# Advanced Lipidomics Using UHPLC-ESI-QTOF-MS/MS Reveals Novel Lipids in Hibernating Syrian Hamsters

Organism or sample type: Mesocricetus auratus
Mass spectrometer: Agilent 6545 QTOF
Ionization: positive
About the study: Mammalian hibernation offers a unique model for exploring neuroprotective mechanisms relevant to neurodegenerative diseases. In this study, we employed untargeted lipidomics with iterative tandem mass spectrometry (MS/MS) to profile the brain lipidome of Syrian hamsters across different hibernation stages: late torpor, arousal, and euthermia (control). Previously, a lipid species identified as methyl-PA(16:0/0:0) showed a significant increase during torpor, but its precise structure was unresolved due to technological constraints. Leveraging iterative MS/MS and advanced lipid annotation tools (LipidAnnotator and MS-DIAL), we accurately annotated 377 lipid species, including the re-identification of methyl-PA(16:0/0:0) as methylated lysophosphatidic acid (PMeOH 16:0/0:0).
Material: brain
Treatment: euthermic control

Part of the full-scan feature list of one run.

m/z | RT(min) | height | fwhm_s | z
772.586 | 11.66 | 9.0e4 | 5 | 1
866.720 | 11.66 | 5.6e4 | 4 | 1
808.628 | 11.66 | 3.0e4 | 4 | 1
808.664 | 11.66 | 2.6e4 | 4 | 1
794.567 | 11.66 | 2.4e4 | 5 | 1
778.574 | 11.66 | 1.8e4 | 5 | 1
626.619 | 11.66 | 1.2e4 | 4 | 1
816.549 | 11.66 | 1.0e4 | 5 | 1
844.697 | 11.66 | 7.0e3 | 5 | 1
391.284 | 11.66 | 6.6e3 | 56 | 1
438.379 | 11.66 | 6.4e3 | 431 | -
768.635 | 11.66 | 6.3e3 | 5 | -
800.556 | 11.66 | 5.8e3 | 5 | 1
769.634 | 11.66 | 5.2e3 | 6 | 1
834.644 | 11.67 | 1.0e5 | 4 | 1
801.659 | 11.67 | 3.5e4 | 6 | 1
812.664 | 11.67 | 3.0e4 | 8 | -
870.714 | 11.67 | 2.0e4 | 4 | 1
794.650 | 11.67 | 2.0e4 | 5 | 1
742.575 | 11.67 | 1.8e4 | 5 | 1
786.645 | 11.67 | 8.4e3 | 7 | 1
864.647 | 11.67 | 7.5e3 | 6 | 1
850.617 | 11.67 | 5.8e3 | 4 | 1
765.584 | 11.69 | 3.1e4 | 5 | 1
760.627 | 11.69 | 1.5e4 | 5 | -
761.651 | 11.71 | 2.9e4 | 5 | 1
368.425 | 11.71 | 1.8e4 | 47 | 1
623.620 | 11.72 | 3.4e4 | 5 | 1
816.704 | 11.72 | 3.2e4 | 4 | 1
758.650 | 11.72 | 3.1e4 | 5 | 1
638.619 | 11.72 | 1.6e4 | 4 | 1
848.659 | 11.72 | 1.4e4 | 4 | 1
787.667 | 11.72 | 1.3e4 | 4 | 1
840.648 | 11.72 | 1.1e4 | 8 | 1
565.566 | 11.72 | 8.7e3 | 7 | 1
827.674 | 11.72 | 8.4e3 | 5 | 1
482.405 | 11.72 | 7.3e3 | 433 | 1
826.675 | 11.72 | 6.4e3 | 5 | -
784.663 | 11.74 | 1.1e4 | 4 | 1
842.718 | 11.74 | 1.1e4 | 4 | -
806.646 | 11.76 | 2.1e4 | 5 | 1
642.545 | 11.76 | 6.8e3 | 5 | 1
798.602 | 11.76 | 6.4e3 | 5 | 1
806.606 | 11.77 | 3.0e4 | 6 | -
776.621 | 11.77 | 1.1e4 | 5 | 1
828.587 | 11.77 | 9.3e3 | 7 | 1
799.668 | 11.77 | 9.0e3 | 5 | -
780.592 | 11.79 | 2.4e5 | 4 | 1
548.504 | 11.79 | 1.6e5 | 5 | 1
802.573 | 11.79 | 7.0e4 | 4 | 1
807.603 | 11.79 | 3.2e4 | 6 | 1
824.555 | 11.79 | 2.8e4 | 5 | 1
818.648 | 11.79 | 2.3e4 | 4 | 1
668.561 | 11.79 | 1.6e4 | 5 | 1
475.415 | 11.79 | 1.6e4 | 5 | 1
526.519 | 11.79 | 1.2e4 | 8 | 1
589.530 | 11.79 | 1.2e4 | 5 | 1
796.666 | 11.79 | 8.5e3 | 4 | -
673.518 | 11.79 | 7.8e3 | 5 | -
419.351 | 11.79 | 5.5e3 | 5 | -
746.605 | 11.79 | 5.2e3 | 7 | 1
802.635 | 11.81 | 2.6e4 | 4 | 1
526.431 | 11.81 | 5.5e3 | 425 | 1
691.527 | 11.82 | 1.7e4 | 3 | 1
589.461 | 11.82 | 1.1e4 | 28 | 1
833.611 | 11.82 | 6.6e3 | 3 | -
704.559 | 11.82 | 6.4e3 | 4 | -
730.576 | 11.84 | 2.7e5 | 5 | 1
752.557 | 11.84 | 6.3e4 | 4 | 1
686.572 | 11.84 | 3.7e4 | 4 | 1
772.621 | 11.84 | 2.6e4 | 6 | 1
774.538 | 11.84 | 1.8e4 | 4 | 1
836.658 | 11.84 | 1.2e4 | 4 | 1
727.595 | 11.84 | 1.0e4 | 5 | 1
788.626 | 11.86 | 4.2e4 | 4 | 1
798.637 | 11.86 | 3.9e4 | 4 | 1
856.690 | 11.86 | 9.3e3 | 4 | 1
830.676 | 11.86 | 9.2e3 | 5 | 1
848.661 | 11.87 | 8.5e5 | 4 | 1
884.732 | 11.87 | 7.2e5 | 4 | 1
826.679 | 11.87 | 6.9e5 | 4 | 1
756.592 | 11.87 | 6.7e5 | 4 | 1
808.668 | 11.87 | 5.2e5 | 4 | 1
822.644 | 11.87 | 2.4e5 | 5 | 1
800.661 | 11.87 | 2.0e5 | 4 | 1
858.715 | 11.87 | 2.0e5 | 4 | 1
782.651 | 11.87 | 1.5e5 | 4 | 1
778.573 | 11.87 | 1.1e5 | 6 | 1
814.644 | 11.87 | 9.3e4 | 4 | 1
864.633 | 11.87 | 3.3e4 | 4 | 1
748.621 | 11.87 | 2.5e4 | 5 | 1
1674.326 | 11.87 | 2.4e4 | 3 | 1
644.561 | 11.87 | 1.9e4 | 6 | -
664.624 | 11.87 | 1.8e4 | 4 | 1
670.577 | 11.87 | 1.6e4 | 4 | 1
646.612 | 11.87 | 1.5e4 | 4 | 1
930.661 | 11.87 | 8.1e3 | 7 | 1
1512.170 | 11.87 | 6.7e3 | 4 | 1
638.608 | 11.87 | 5.5e3 | 8 | -
774.638 | 11.89 | 1.1e5 | 6 | 1
866.660 | 11.89 | 1.6e4 | 6 | 1
873.268 | 11.90 | 1.0e5 | 3 | 1
832.241 | 11.90 | 4.6e4 | 3 | -
617.512 | 11.90 | 2.3e4 | 4 | -
612.556 | 11.90 | 1.9e4 | 4 | 1
627.535 | 11.90 | 1.8e4 | 5 | 1
835.239 | 11.90 | 1.4e4 | 3 | -
640.588 | 11.90 | 1.4e4 | 24 | 1
577.519 | 11.90 | 1.3e4 | 4 | 1
464.358 | 11.90 | 6.5e3 | 461 | -
796.619 | 11.90 | 6.0e3 | 6 | 1
662.573 | 11.92 | 3.0e5 | 4 | 1
652.636 | 11.92 | 1.5e5 | 4 | 1
667.528 | 11.92 | 1.4e5 | 4 | 1
782.606 | 11.92 | 5.1e4 | 5 | 1
594.582 | 11.92 | 2.9e4 | 4 | 1
683.501 | 11.92 | 2.2e4 | 4 | 1
703.598 | 11.92 | 1.7e4 | 4 | 1
576.571 | 11.92 | 1.7e4 | 4 | -
804.588 | 11.92 | 1.6e4 | 5 | 1
616.564 | 11.92 | 1.1e4 | 3 | -
341.305 | 11.92 | 1.1e4 | 6 | -
581.561 | 11.92 | 1.1e4 | 20 | 1
603.534 | 11.92 | 6.7e3 | 5 | 1
643.527 | 11.92 | 6.1e3 | 5 | -
832.666 | 11.94 | 7.7e5 | 4 | 1
868.737 | 11.94 | 6.3e5 | 4 | 1
810.684 | 11.94 | 6.1e5 | 3 | 1
792.671 | 11.94 | 8.2e4 | 4 | 1
806.648 | 11.94 | 3.1e4 | 4 | 1
678.651 | 11.94 | 3.0e4 | 5 | 1
784.665 | 11.94 | 2.6e4 | 4 | 1
914.666 | 11.94 | 1.1e4 | 3 | 1
638.572 | 11.94 | 9.7e3 | 5 | 1
648.628 | 11.94 | 7.3e3 | 3 | -
620.596 | 11.94 | 6.4e3 | 9 | 1
813.686 | 11.95 | 5.4e5 | 4 | 1
835.668 | 11.95 | 9.6e4 | 4 | -
787.669 | 11.95 | 2.3e4 | 4 | 1
917.666 | 11.95 | 7.8e3 | 4 | -
828.693 | 11.97 | 1.2e5 | 5 | 1
790.632 | 11.97 | 3.3e4 | 5 | 1
668.619 | 11.97 | 2.2e4 | 20 | 1
695.676 | 11.97 | 7.1e3 | 5 | -
666.638 | 11.97 | 6.8e3 | 4 | -
824.660 | 11.99 | 2.2e5 | 4 | 1
802.678 | 11.99 | 1.9e5 | 4 | 1
816.649 | 11.99 | 1.7e5 | 5 | 1
850.674 | 11.99 | 1.4e5 | 6 | 1
704.667 | 11.99 | 7.7e4 | 4 | 1
874.701 | 11.99 | 5.7e4 | 5 | 1
860.730 | 11.99 | 4.4e4 | 4 | 1
886.745 | 11.99 | 2.8e4 | 4 | 1
840.692 | 11.99 | 1.4e4 | 4 | -
838.631 | 11.99 | 1.4e4 | 6 | 1
774.601 | 11.99 | 1.4e4 | 4 | -
767.601 | 11.99 | 1.2e4 | 4 | 1
640.622 | 11.99 | 1.0e4 | 4 | -
822.682 | 11.99 | 9.8e3 | 4 | 1
762.645 | 11.99 | 8.5e3 | 3 | 1
801.620 | 11.99 | 8.3e3 | 4 | -
898.745 | 11.99 | 8.1e3 | 3 | -
744.591 | 11.99 | 8.1e3 | 5 | 1
906.661 | 11.99 | 6.1e3 | 4 | 1
667.645 | 11.99 | 5.2e3 | 23 | -
836.662 | 12.00 | 1.5e5 | 3 | 1
842.664 | 12.00 | 9.9e4 | 5 | 1
796.667 | 12.00 | 4.0e4 | 4 | 1
900.716 | 12.00 | 3.1e4 | 4 | 1
862.674 | 12.00 | 2.8e4 | 4 | 1
793.616 | 12.00 | 1.5e4 | 4 | 1
770.607 | 12.00 | 1.2e4 | 3 | -
127.123 | 12.00 | 1.2e4 | 382 | -
864.646 | 12.00 | 9.4e3 | 5 | 1
721.508 | 12.02 | 2.8e5 | 23 | 1
808.622 | 12.02 | 1.4e4 | 5 | 1
834.680 | 12.04 | 2.1e5 | 4 | 1
812.698 | 12.04 | 1.3e5 | 4 | -
870.751 | 12.04 | 9.9e4 | 4 | 1
808.663 | 12.04 | 2.5e4 | 4 | 1
786.681 | 12.04 | 1.7e4 | 3 | 1
844.734 | 12.04 | 1.2e4 | 4 | 1
696.650 | 12.04 | 9.0e3 | 24 | -
156.138 | 12.04 | 8.0e3 | 388 | -
680.665 | 12.04 | 5.4e3 | 3 | -
663.454 | 12.05 | 9.1e4 | 23 | 1
846.679 | 12.05 | 1.5e4 | 5 | 1
141.139 | 12.05 | 1.2e4 | 379 | -
764.573 | 12.05 | 7.9e3 | 15 | -
685.435 | 12.05 | 5.4e3 | 14 | 1
947.286 | 12.07 | 1.1e5 | 4 | 1
815.700 | 12.07 | 7.5e4 | 4 | 1
906.259 | 12.07 | 3.2e4 | 4 | 1
113.108 | 12.07 | 2.1e4 | 385 | -
837.683 | 12.07 | 2.0e4 | 4 | -
692.666 | 12.07 | 1.2e4 | 6 | -
515.413 | 12.07 | 9.6e3 | 34 | -
820.663 | 12.07 | 8.9e3 | 3 | -
537.395 | 12.07 | 5.7e3 | 20 | -
672.592 | 12.09 | 1.9e4 | 4 | 1
